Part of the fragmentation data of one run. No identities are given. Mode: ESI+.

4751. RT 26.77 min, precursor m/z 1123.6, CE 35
{"mz_array": [785.4, 863.4, 864.5, 881.5, 898.6, 948.8, 994.6, 995.6, 996.6, 1037.7, 1038.7, 1062.8, 1065.6, 1066.6, 1067.6, 1095.7, 1096.6, 1105.7, 1106.6, 1107.6], "intensity_array": [10, 26, 14, 10, 19, 13, 61, 37, 10, 32, 21, 11, 999, 594, 164, 41, 14, 232, 139, 48]}

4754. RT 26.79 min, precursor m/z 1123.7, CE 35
{"mz_array": [863.5, 864.6, 898.5, 948.7, 994.5, 995.6, 996.7, 1037.7, 1038.6, 1039.6, 1061.6, 1065.7, 1066.6, 1067.6, 1095.5, 1096.7, 1105.7, 1106.7, 1107.7], "intensity_array": [23, 22, 23, 13, 72, 39, 12, 36, 22, 11, 20, 999, 597, 203, 29, 21, 218, 140, 46]}

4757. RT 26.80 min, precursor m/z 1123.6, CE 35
{"mz_array": [863.4, 864.6, 898.6, 899.5, 994.6, 995.5, 1037.6, 1038.7, 1061.7, 1065.6, 1066.7, 1067.7, 1095.6, 1096.6, 1105.6, 1106.6, 1107.8], "intensity_array": [21, 14, 15, 11, 70, 41, 32, 22, 13, 999, 648, 158, 35, 20, 234, 153, 51]}

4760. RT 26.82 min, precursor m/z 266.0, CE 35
{"mz_array": [249.0], "intensity_array": [999]}

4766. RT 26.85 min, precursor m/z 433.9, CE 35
{"mz_array": [163.2, 237.0, 255.1, 397.3, 398.9, 415.8, 416.6], "intensity_array": [21, 218, 464, 10, 999, 21, 147]}

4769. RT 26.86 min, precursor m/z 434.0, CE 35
{"mz_array": [163.0, 237.0, 255.0, 398.3, 399.0, 415.8, 416.6], "intensity_array": [24, 280, 546, 183, 999, 31, 150]}

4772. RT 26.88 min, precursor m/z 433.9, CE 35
{"mz_array": [163.2, 237.1, 255.0, 398.3, 399.0, 415.4, 416.5], "intensity_array": [18, 270, 537, 206, 999, 21, 138]}

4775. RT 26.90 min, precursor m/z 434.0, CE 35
{"mz_array": [163.2, 237.2, 255.1, 398.4, 399.0, 415.8, 416.6], "intensity_array": [21, 253, 473, 156, 999, 46, 129]}

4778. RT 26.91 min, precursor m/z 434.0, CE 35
{"mz_array": [163.2, 237.1, 255.1, 398.3, 399.0, 415.2, 416.0, 416.7], "intensity_array": [16, 248, 495, 181, 999, 14, 28, 135]}

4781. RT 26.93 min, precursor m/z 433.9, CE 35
{"mz_array": [163.0, 237.0, 255.0, 398.9, 416.1, 416.8], "intensity_array": [16, 229, 424, 999, 71, 60]}

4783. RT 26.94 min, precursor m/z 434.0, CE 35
{"mz_array": [163.1, 237.1, 255.1, 397.2, 398.9, 416.6], "intensity_array": [20, 201, 374, 10, 999, 105]}

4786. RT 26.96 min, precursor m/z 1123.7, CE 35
{"mz_array": [863.5, 864.5, 881.0, 898.7, 899.7, 948.5, 994.5, 995.6, 996.6, 1037.7, 1038.7, 1039.7, 1061.7, 1065.6, 1066.6, 1067.6, 1095.6, 1096.6, 1105.6, 1106.6, 1107.7], "intensity_array": [34, 17, 11, 23, 14, 10, 92, 39, 12, 26, 28, 11, 12, 999, 609, 215, 34, 15, 224, 161, 60]}

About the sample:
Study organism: Lotus japonicus
MS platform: LTQ-FT (Thermo Fisher Scientific)
Run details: tissue: stem; organism: Lotus japonicus; ecotype: MG-20
Project: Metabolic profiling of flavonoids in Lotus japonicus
